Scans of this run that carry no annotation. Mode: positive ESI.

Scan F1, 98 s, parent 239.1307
mz,intensity
163.0771,999
105.0378,270
105.0138,145
133.0820,101
164.0696,100
117.0919,93
221.0899,82
151.1020,79
182.0657,73
201.1913,73
177.0996,65
141.1333,61
181.0472,60
239.1329,60
221.9833,57
106.0206,54
163.0397,54
223.1044,50

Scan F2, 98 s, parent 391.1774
mz,intensity
233.0764,999
234.0844,204
233.0392,168
234.0593,154
181.0889,152
159.1080,48
236.0699,47
215.0510,45
387.1080,43
209.0795,42
149.0125,37
163.0774,37
221.0835,37
249.0524,36
349.0089,36
171.0821,35
235.0686,34
278.9398,34

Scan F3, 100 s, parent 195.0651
mz,intensity
195.0644,999
154.9857,129

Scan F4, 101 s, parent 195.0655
mz,intensity
176.0652,999
177.0282,983
105.0105,811
179.0121,796
188.9702,796
172.9263,702
170.9691,609
185.0544,609

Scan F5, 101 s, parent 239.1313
mz,intensity
163.0769,999
105.0368,303
221.0261,162
125.0195,154
109.1051,139
177.0913,139
203.0768,134
221.0582,134
217.0077,131
239.1273,129
196.1223,124
164.0473,106
165.0936,101
223.1509,99
213.1709,89
215.0278,56
221.9974,46
164.0777,33

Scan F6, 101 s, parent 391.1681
mz,intensity
233.0779,999
167.0349,121
234.0837,118
261.1012,116
345.1442,86
235.1508,84
377.3245,71
181.0858,67
363.2521,59
197.0397,58
185.0472,57
324.1151,57
265.1494,50
347.2186,48
389.1444,48
262.1108,46
141.0900,45
209.1285,42

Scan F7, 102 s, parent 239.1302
mz,intensity
163.0778,999
163.0597,587
164.0750,350
221.0751,166
117.0890,149
129.0546,142
105.0315,138
205.1218,138
197.1155,130
187.0448,121
125.0478,119
195.1183,113
118.0957,109
198.1214,107
211.9464,100
89.0606,98
181.0403,98
105.0215,92

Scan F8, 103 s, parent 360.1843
mz,intensity
163.0751,999
199.0647,306
183.0981,140
164.0766,121
233.1084,100
200.0693,96
201.0633,83
282.0574,73
202.0512,70
105.0361,62
109.0919,62
340.1079,62
164.0542,59
233.0706,58
360.1892,57
282.1330,52
181.0470,51
343.1420,51

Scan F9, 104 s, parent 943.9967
mz,intensity
943.9966,999
435.1092,147
637.0016,131
225.1002,119
308.0053,105
808.9326,100
560.1453,98
428.1581,96
664.9825,90
234.0716,82
425.9779,78
365.1357,66
345.9980,60
532.1885,60
773.1180,56
863.9295,56
794.1022,52
670.0730,48

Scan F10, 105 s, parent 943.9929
mz,intensity
943.9946,999
908.9529,128
462.0550,124
433.4620,109
301.0664,94
744.9120,86
824.0107,84
813.0197,69
630.9247,67
255.1216,59
715.4321,34
500.0589,27

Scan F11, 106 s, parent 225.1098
mz,intensity
207.0991,999
199.0337,479
207.1439,390
191.1420,300
151.0070,236
155.8630,219

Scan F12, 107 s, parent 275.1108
mz,intensity
275.1112,999
95.0865,221
182.9784,218
235.0903,218
260.0912,168
199.0942,161
239.1259,144
255.1657,141
211.0571,137
242.0946,101
237.1116,97
251.0201,97
273.0569,74
204.0866,64

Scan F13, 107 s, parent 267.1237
mz,intensity
267.1241,999
155.0238,376
249.1053,376
249.0255,321
265.1381,308
191.0027,302
251.1915,302
259.1303,296
185.0006,290
180.1093,247
240.0221,74

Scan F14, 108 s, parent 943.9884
mz,intensity
943.9965,999
265.0352,128
306.8466,122
297.1299,116
301.0420,87
396.6795,83
902.0189,81
664.9821,80
465.8155,78
491.7686,78
291.0952,74
636.9402,74
574.1671,70
665.2432,56
505.1133,54
443.0012,52
551.1584,50
613.6540,41

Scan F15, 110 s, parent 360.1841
mz,intensity
163.0759,999
105.0404,323
163.0557,214
200.0620,182
233.0843,164
253.0101,148
278.1776,141
221.1186,127
307.1322,116
333.2133,112
338.2116,102
163.0304,98
164.0856,93
175.0374,91
239.0259,84
203.8619,75
275.0985,43
360.1823,41

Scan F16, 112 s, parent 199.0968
mz,intensity
105.0357,999
183.1055,823
183.0750,607
141.0955,578
162.0875,549
181.0862,519
182.1745,519
91.0570,490
95.0839,470
140.0462,186

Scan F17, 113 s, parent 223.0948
mz,intensity
223.0961,999
205.1443,19

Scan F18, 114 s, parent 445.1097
mz,intensity
233.0783,999
234.0782,108
159.0660,103
291.0935,95
235.0533,79
287.0800,77
293.0502,75
359.0537,75
211.0534,71
226.1128,71
230.9704,71
242.0965,71
303.0171,71
443.0902,71
250.9731,68
408.1440,64
443.1702,62
329.1109,61

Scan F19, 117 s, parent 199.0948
mz,intensity
199.0937,999
183.0954,573
181.0830,375
121.0757,280
91.0470,272
125.0649,269
182.0967,237
109.0584,190
141.0825,186
155.1080,178
183.0327,170
176.9669,150
147.0605,146
184.1076,118

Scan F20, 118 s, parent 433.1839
mz,intensity
233.0800,999
223.0976,172
234.0841,158
225.1091,111
235.0858,46
261.1172,40
251.0929,31
105.0306,29
123.0854,26
415.0724,24
169.0537,23
233.0095,23
315.0667,21
182.9855,21

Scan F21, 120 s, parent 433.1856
mz,intensity
233.0775,999
223.1003,174
234.0796,132
225.1101,47
224.0951,27
271.1215,27
165.0552,25
213.0785,24
217.0915,23
235.0848,23
193.0868,20

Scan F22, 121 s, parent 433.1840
mz,intensity
233.0775,999
223.0965,186
234.0813,122
233.0302,109
261.1139,45
225.1041,38
118.0773,36
369.1071,35
235.0872,34
271.1073,33
234.0474,31
286.0805,28
425.1096,25
223.0378,23
224.0828,23
275.0567,22
179.0649,21
273.0918,21

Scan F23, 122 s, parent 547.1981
mz,intensity
337.1053,999
338.1068,142
233.0784,106
291.0861,30
365.1396,25

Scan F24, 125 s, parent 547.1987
mz,intensity
337.1068,999
338.1020,263
233.0821,207
337.0100,39
246.0949,28
281.0720,28
283.1452,27
133.0532,25
234.0788,25
235.0615,23
284.1660,23
235.1028,23
339.0698,22
181.0482,22
453.1205,22
231.0930,21
247.0160,21
271.0932,21

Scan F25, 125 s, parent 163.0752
mz,intensity
163.0724,999
105.0348,640
147.9784,110

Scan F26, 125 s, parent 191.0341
mz,intensity
135.1154,999
172.9351,955
122.1359,261

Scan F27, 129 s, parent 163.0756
mz,intensity
105.0368,999
91.0505,437
129.0517,357
100.9794,324

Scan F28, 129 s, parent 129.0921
mz,intensity
111.0760,999
84.0834,626
101.0600,494
83.0782,484

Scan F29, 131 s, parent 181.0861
mz,intensity
181.0895,999
125.0257,259
163.0807,177
123.0843,169
164.1058,151
121.1095,145
97.0574,140
175.0390,138
113.0194,134
91.0534,120
165.0816,112
135.0829,94
97.9696,79
150.0918,70
159.9681,59
105.0321,55

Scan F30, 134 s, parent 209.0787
mz,intensity
209.0782,999
149.0621,178
178.0645,65
194.0506,46
105.0322,45
195.0316,30
167.0954,28
149.0229,25
179.0438,22
178.0397,22
165.0873,20
191.0907,20
195.0568,20
150.0676,18
193.1251,16
149.0978,7
151.0552,5

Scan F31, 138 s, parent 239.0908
mz,intensity
163.0785,999
105.0314,298
105.0185,139
199.0759,137
151.0473,135
164.0751,112
119.0721,108
223.1284,104
185.0968,103
155.0947,76
124.9815,65
203.1037,27

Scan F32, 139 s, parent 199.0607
mz,intensity
155.0735,999
140.0469,961
181.0867,690
123.0421,348
97.0637,280
95.0490,271
163.0621,235
181.0451,214
171.0630,161
141.0472,149
173.0824,143
182.0553,143
164.9383,119
93.0314,107
139.1129,80
91.0524,68

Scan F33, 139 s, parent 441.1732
mz,intensity
233.0784,999
441.1753,614
215.1208,337
251.1250,218
233.0326,182
439.1677,178
241.1186,176
223.0951,168
439.1217,163
250.0632,124
307.1521,124
234.1232,111
289.0841,111
400.0345,111
241.0637,109
423.1731,109
267.1350,105
223.0717,103

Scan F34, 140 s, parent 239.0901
mz,intensity
239.0882,999
163.0718,424
105.0329,201
164.0778,79
221.1158,62
93.0682,54
228.0244,48
117.0929,48
95.0876,47
235.0135,43
193.0889,42
126.0898,41
181.0828,40
223.1323,39
194.0908,37
195.0587,37
149.0438,35
175.0742,35

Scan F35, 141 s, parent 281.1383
mz,intensity
265.0828,999
265.2473,811
125.1013,693
97.0633,673
99.0855,653
115.0824,643
92.0542,633
85.0596,594
185.1307,574
105.0316,564
203.0000,544
111.1146,504
175.0778,504
235.0851,504
265.0356,504
179.1405,495
191.1888,485
199.1726,485

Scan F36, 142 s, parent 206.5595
mz,intensity
105.0324,999
123.1103,699
131.0801,575
166.1341,512
145.1046,437
137.0959,412
200.9978,375
95.9750,237
127.9336,225

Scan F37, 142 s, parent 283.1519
mz,intensity
283.1505,999
265.2556,124
225.1145,107
281.1358,89
265.1457,85
221.1168,67
265.1016,62
266.1373,60
163.0749,58
91.0260,57
210.1909,56
224.1327,54
249.0618,54
93.0696,52
167.1303,51
247.0834,50
277.0433,49
231.1167,47

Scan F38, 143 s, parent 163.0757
mz,intensity
163.0745,999
105.0339,339

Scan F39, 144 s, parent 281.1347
mz,intensity
281.1378,999
279.0898,179
265.2499,144
263.0891,106
271.0818,106
204.0374,99
240.9846,92
265.1457,92
125.0926,80
181.0956,78
177.0545,77
279.0592,75
259.0076,74
247.2444,72
262.1228,68
221.0944,66
243.0622,65
264.0990,65

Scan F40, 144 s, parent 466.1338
mz,intensity
281.1319,999
283.1412,258
282.1362,182
466.1390,179
279.1162,177
210.0853,156
251.1199,127
268.0787,126
166.0527,117
235.0987,102
209.0471,95
284.1476,91
209.0745,88
127.0384,86
305.2168,86
187.1002,83
257.0983,83
169.0951,81

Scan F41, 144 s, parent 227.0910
mz,intensity
209.0817,999
181.0458,983
95.0536,902
211.0950,780
121.1040,674
193.0934,626
96.0530,561
181.1144,536
209.1621,528
140.0391,520
128.0822,455
208.0977,447
225.0387,447
93.0749,439
167.0811,439
192.0522,431
109.0978,414
149.0620,414

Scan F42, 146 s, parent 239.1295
mz,intensity
163.0793,999
97.0985,189
147.0855,177
139.0614,167
165.0922,164
221.1258,159
213.0451,147
99.0472,132
181.0765,130
95.0847,120
129.0706,120
152.1079,117
97.0324,115
125.0530,107
93.0632,100
113.0605,100
127.0688,95
164.0553,90

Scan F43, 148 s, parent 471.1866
mz,intensity
471.1854,999
261.1129,356
233.0838,160
441.1398,152
234.0941,144
259.0679,102
155.0690,89
269.1213,79
181.0519,74
181.0310,71
229.0423,62
253.1133,62
397.1048,59
173.0783,57
195.0643,55
469.1056,55
243.0289,54
197.0856,53

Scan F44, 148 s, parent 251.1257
mz,intensity
193.0827,999
215.1281,955
179.1033,922
217.1426,856
200.0807,681
234.9869,604
239.0181,593
191.1098,406
235.0683,384
235.0833,384
147.0773,274
233.2234,242
193.2260,220

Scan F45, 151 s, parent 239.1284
mz,intensity
163.0775,999
105.0349,401
163.0501,353
205.1238,333
223.1420,310
163.1085,284
222.1161,281
123.0798,251
221.1697,248
117.0882,238
99.0501,215
106.0398,215
221.2147,212
223.1242,202
152.0916,193
175.0805,193
141.0914,186
149.0554,183

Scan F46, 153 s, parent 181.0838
mz,intensity
181.0803,999
163.1129,281
107.0784,106
119.0854,80
163.0754,76
153.0956,68
171.0757,68
159.9694,42

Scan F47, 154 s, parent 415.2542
mz,intensity
133.0843,999
177.1151,700
309.1710,366
89.0611,350
175.0976,350
348.1594,350
197.0852,335
413.2726,315
271.1208,311
171.1226,288
195.0289,280
283.1761,268
193.0669,257
235.0346,257
327.2040,257
225.0792,233
241.1243,233
233.0727,226

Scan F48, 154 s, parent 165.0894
mz,intensity
165.0884,999
108.0517,225
105.0356,206
147.0528,195
119.0841,171
133.0677,165
148.0865,127
107.0422,125
162.0074,30

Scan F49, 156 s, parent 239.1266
mz,intensity
239.1249,999
163.0768,679
105.0361,478
117.0951,183
172.0688,145
220.1064,129
141.0941,121
213.0411,109
174.0945,108
109.1042,100
99.0426,96
175.0950,96
117.0678,91
181.0868,85
147.0916,80
123.1090,78
95.0778,77
185.1015,77

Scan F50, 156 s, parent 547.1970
mz,intensity
337.1039,999
338.1053,139
233.0822,114
271.1163,52
249.0620,47
307.1255,39
235.0884,37
233.0382,31
337.0281,30
338.0177,29
185.1008,27
365.1033,27
335.1619,26
299.2650,25
373.1548,25
207.1434,24
301.0518,24
513.9914,24

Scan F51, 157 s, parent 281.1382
mz,intensity
281.1361,999
265.1432,122
195.0243,72
231.0518,50
175.0860,43
125.0950,42
245.2314,38
279.1178,37
204.0445,36
248.9798,34
99.0382,33
253.0608,33
205.0908,31
165.0639,31
179.0941,30
139.0604,29
265.2466,28
264.1423,27

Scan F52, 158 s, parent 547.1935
mz,intensity
337.1039,999
338.1037,211
387.1330,171
233.0770,169
365.1300,100
373.1489,98
249.0591,72
372.1623,57
309.1359,51
267.1590,49
365.0746,49
371.1535,49
387.0624,46
335.1630,45
429.1066,40
371.1148,37
199.0699,35
245.0204,35

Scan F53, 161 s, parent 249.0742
mz,intensity
231.1356,999
167.0732,851
231.1018,781
221.0888,623
128.0646,564
189.0858,554
233.0520,554
233.1086,544
224.9885,534
188.0531,514
199.0831,514
170.0797,504
231.0518,504
175.0646,495
208.0957,495
125.0621,475
144.0486,465
190.0952,455

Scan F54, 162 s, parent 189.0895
mz,intensity
189.0860,999
179.0841,69
187.1069,68
93.0695,50
157.0641,19

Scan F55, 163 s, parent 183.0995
mz,intensity
183.0971,999
164.0661,122
123.0504,119
165.0980,117
165.0759,91
93.0716,88
138.0364,84
123.0872,77
137.0995,69
167.1137,67
165.1306,66
159.9619,64
148.9567,59

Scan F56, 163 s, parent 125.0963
mz,intensity
125.0945,999
97.1033,177
107.0897,75
91.0570,52

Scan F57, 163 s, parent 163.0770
mz,intensity
163.0748,999
105.0371,732
139.9671,134

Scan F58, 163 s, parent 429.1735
mz,intensity
251.1307,999
233.0954,223
233.1155,170
252.1373,162
249.1104,156
219.0964,154
207.1056,111
133.0526,101
251.0876,100
279.0703,85
173.1009,75
189.0942,71
386.0085,71
131.0506,66
320.1004,65
98.9768,62
145.0718,62
173.0839,61

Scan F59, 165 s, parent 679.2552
mz,intensity
365.1356,999
337.1009,419
366.1368,297
338.0996,101
367.1528,38
367.1884,26
519.1528,25
335.1479,25
467.1992,23
336.1465,22

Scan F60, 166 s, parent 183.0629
mz,intensity
183.0610,999
163.0278,100
155.0780,98
95.0454,88
113.9677,76
167.1142,75
124.0819,72
141.1316,72
137.0979,67
93.0736,64
155.1070,64
123.1210,56
159.9692,51
123.0326,49
165.0932,45
123.0779,43
88.9286,36
151.1125,36

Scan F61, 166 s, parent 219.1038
mz,intensity
219.1039,999
189.0772,265
174.0600,217
105.0249,193
175.0743,163
142.0647,136
215.0096,122
109.0993,115
150.0661,110
184.0971,109
113.0305,100
157.0622,97
95.0862,95
186.0089,95
201.0868,93
202.1010,92
199.9242,87
201.0600,85

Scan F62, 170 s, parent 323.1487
mz,intensity
323.1499,999
321.1290,170
305.1327,137
181.0788,103
99.0449,102
277.1626,93
319.0491,79
303.1468,77
249.0831,75
183.1090,73
183.1355,66
306.1242,65
197.0835,64
321.0684,64
195.0732,61
219.1022,60
116.0050,58
131.0718,57

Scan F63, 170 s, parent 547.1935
mz,intensity
337.1034,999
338.1115,212
233.0779,110
307.1578,95
545.2120,87
293.1407,84
291.1134,64
249.1122,63
337.0391,62
283.1658,44
307.1247,44
267.1158,43
321.1375,42
133.0890,41
209.0782,39
234.0870,38
269.1134,37
545.1810,37

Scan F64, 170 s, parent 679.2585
mz,intensity
365.1352,999
337.1059,622
366.1437,329
338.1071,137
249.1049,115
367.1269,80
367.2087,70
367.1575,45
365.0429,38
677.2244,35
506.1641,32
181.0477,29
459.1461,28
336.1475,27
214.0522,27
368.1844,27
440.6837,27
125.1014,26

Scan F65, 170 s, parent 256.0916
mz,intensity
193.0479,999
237.1201,198
256.0876,163
169.0875,125
175.1269,108
237.1521,105
153.0997,102
89.0540,89
97.0650,87
95.0502,85
109.1080,85
173.0990,82
215.0034,79
117.0998,77
139.0358,73
163.0788,73
221.1185,73
178.1292,71

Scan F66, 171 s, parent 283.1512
mz,intensity
283.1491,999
123.0388,323
265.1454,138
167.0656,121
183.1044,121
225.1168,121
281.1321,111
207.0618,76
124.0478,75
197.0149,74
226.1120,72
205.0697,71
265.2539,67
167.0463,65
123.0035,62
267.1214,61
247.1373,60
155.0717,57

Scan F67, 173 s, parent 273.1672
mz,intensity
273.1675,999
181.0388,95
237.1077,93
255.1626,93
89.0645,83
127.0437,77
215.1058,71
229.0427,63
195.1003,61
257.1306,58
233.0665,56
238.0956,47
257.0874,47
238.1099,46
149.0610,45
173.0792,44
176.1148,44
271.1149,44

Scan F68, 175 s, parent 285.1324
mz,intensity
285.1313,999
283.1501,410
267.1581,356
277.1054,233
265.1436,231
125.0557,213
266.2591,188
207.0928,166
149.1426,156
251.1384,149
96.0013,145
166.0959,145
167.1171,145
99.0499,141
249.0951,141
267.1995,139
125.0984,129
199.1725,129

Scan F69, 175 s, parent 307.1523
mz,intensity
289.1448,999
273.1432,497
305.1187,473
95.0814,413
178.1019,413
101.0585,407
163.0621,401
185.1153,371
213.1346,371
246.0768,365
244.1521,353
207.1071,347
234.1936,347
139.0405,341
247.1526,341
175.1278,335
199.1140,317
219.0105,305

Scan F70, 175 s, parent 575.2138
mz,intensity
575.2127,999
365.1379,619
337.1046,426
267.1602,231
329.1279,200
301.1372,161
291.1225,139
365.0713,124
187.0664,114
286.0477,110
261.1147,108
182.0540,107
397.1352,102
413.2610,101
181.0502,99
113.0281,97
293.1326,95
540.1481,92

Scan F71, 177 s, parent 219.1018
mz,intensity
219.0986,999
189.0894,346
113.1018,332
159.0821,260
179.0999,243
169.0743,232
201.0890,232
161.9984,215
190.0982,212
97.0641,206
109.1002,206
215.9615,169
93.0632,166
160.9875,163
131.0894,160
147.0792,157
158.0729,155
201.0487,152

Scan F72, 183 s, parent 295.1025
mz,intensity
133.0494,999
293.1390,675
139.0607,623
273.0673,603
123.0862,526
85.0561,513
105.0775,480
115.0422,448
279.1758,448
127.0369,435
256.0698,428
293.1785,422
123.0423,415
151.0477,415
277.0859,415
111.0410,402
173.0476,402
277.1539,389

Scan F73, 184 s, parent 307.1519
mz,intensity
307.1510,999
305.1320,121
305.1047,97
263.0788,56
121.1026,38
231.1386,37
247.1739,33
251.1456,33
149.1095,30
219.1273,29
203.0250,29
219.1114,28
181.0827,28
203.1668,27
289.1623,27
286.0984,26
147.0555,25
305.2226,25

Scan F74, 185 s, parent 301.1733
mz,intensity
263.0814,999
283.1567,972
189.1122,568
245.0711,547
267.1624,533
301.1719,455
299.1479,409
102.0522,369
263.0574,369
207.1085,363
107.0879,353
155.1062,304
130.0483,299
147.0742,293
97.0645,283
171.1069,280
284.1574,242
131.0360,234

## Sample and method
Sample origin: Homo sapiens
Acquired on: maXis
Method: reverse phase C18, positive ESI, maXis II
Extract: 80% methanol
Clinical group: deceased
Treatment: decomposition of donor body outdoors
Material: skin swab
Study: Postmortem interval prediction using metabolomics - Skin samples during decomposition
